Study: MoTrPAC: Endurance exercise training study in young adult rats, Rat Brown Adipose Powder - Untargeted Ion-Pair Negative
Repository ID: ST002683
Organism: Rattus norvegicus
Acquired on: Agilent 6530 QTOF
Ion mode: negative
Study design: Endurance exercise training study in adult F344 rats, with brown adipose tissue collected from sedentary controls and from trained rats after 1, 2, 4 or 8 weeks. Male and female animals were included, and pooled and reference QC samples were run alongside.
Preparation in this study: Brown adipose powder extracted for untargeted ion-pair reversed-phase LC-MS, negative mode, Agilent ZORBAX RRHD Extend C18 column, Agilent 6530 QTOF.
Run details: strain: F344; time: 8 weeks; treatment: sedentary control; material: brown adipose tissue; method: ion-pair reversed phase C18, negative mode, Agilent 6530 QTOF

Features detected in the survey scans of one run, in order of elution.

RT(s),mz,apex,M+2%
764,431.025,2.6e3,-
764,561.037,2.3e3,-
764,659.028,2.3e3,-
764,343.260,2.1e3,-
765,447.023,2.8e3,-
765,373.010,2.5e3,-
765,393.188,2.3e3,-
765,523.029,2.2e3,-
765,409.006,2.1e3,-
766,329.191,8.7e3,-
766,392.186,5.1e3,-
766,423.010,3.5e3,-
766,449.023,2.7e3,-
766,503.022,2.4e3,-
766,453.018,2.2e3,-
767,383.013,2.3e3,-
768,309.102,2.9e3,-
768,519.026,2.9e3,-
768,529.034,2.9e3,-
768,631.022,2.4e3,-
769,479.029,3.7e3,-
769,437.022,2.8e3,-
769,435.013,2.6e3,-
769,513.030,2.6e3,-
769,635.041,2.3e3,-
769,521.033,2.2e3,-
769,562.027,2.2e3,-
769,463.018,2.1e3,-
770,663.022,2.7e3,-
770,539.032,2.6e3,-
770,415.015,2.3e3,-
770,395.149,2.3e3,-
770,743.045,2.2e3,-
771,886.162,4.5e3,-
771,633.027,2.8e3,-
772,525.028,3.0e3,-
772,391.004,3.0e3,-
772,431.288,2.6e3,-
772,533.034,2.6e3,-
773,425.338,3.3e3,-
773,405.018,3.1e3,-
773,517.018,3.0e3,-
773,535.026,2.7e3,-
773,665.036,2.5e3,-
774,499.020,3.6e3,-
774,485.021,3.4e3,-
774,463.024,3.1e3,-
774,565.026,3.0e3,104
775,603.031,3.1e3,-
775,400.245,2.8e3,-
775,679.032,2.7e3,-
775,555.028,2.6e3,-
775,449.016,2.5e3,-
776,541.033,2.8e3,-
776,669.030,2.8e3,-
776,453.011,2.6e3,-
777,401.339,3.6e3,-
777,421.012,2.7e3,-
777,441.012,2.5e3,-
778,501.019,3.1e3,-
778,515.025,3.0e3,-
778,454.051,2.4e3,-
778,783.056,2.1e3,-
779,473.014,3.3e3,-
779,477.024,2.7e3,-
779,711.037,2.7e3,-
780,558.327,5.6e3,-
780,627.030,4.2e3,-
780,643.039,3.1e3,-
780,751.037,2.2e3,-
781,428.277,3.5e3,-
781,387.019,2.3e3,-
781,461.020,2.2e3,-
782,603.041,2.9e3,-
782,685.037,2.8e3,-
782,481.016,2.6e3,-
782,799.039,2.4e3,-
782,280.984,2.4e3,-
783,455.014,3.8e3,-
783,541.026,3.6e3,-
783,509.023,3.2e3,-
783,493.024,3.0e3,-
783,403.011,2.1e3,-
784,473.012,3.9e3,-
784,533.028,3.7e3,-
784,559.032,3.7e3,-
784,465.020,2.8e3,-
784,417.013,2.6e3,-
784,401.006,2.5e3,-
785,545.026,4.1e3,-
785,469.019,3.3e3,-
785,495.022,2.8e3,-
785,437.013,2.6e3,-
785,343.260,2.4e3,-
785,429.012,2.2e3,-
785,471.017,2.1e3,-
786,143.108,6.7e3,-
786,401.338,4.5e3,-
786,585.033,3.7e3,-
786,543.033,3.3e3,-
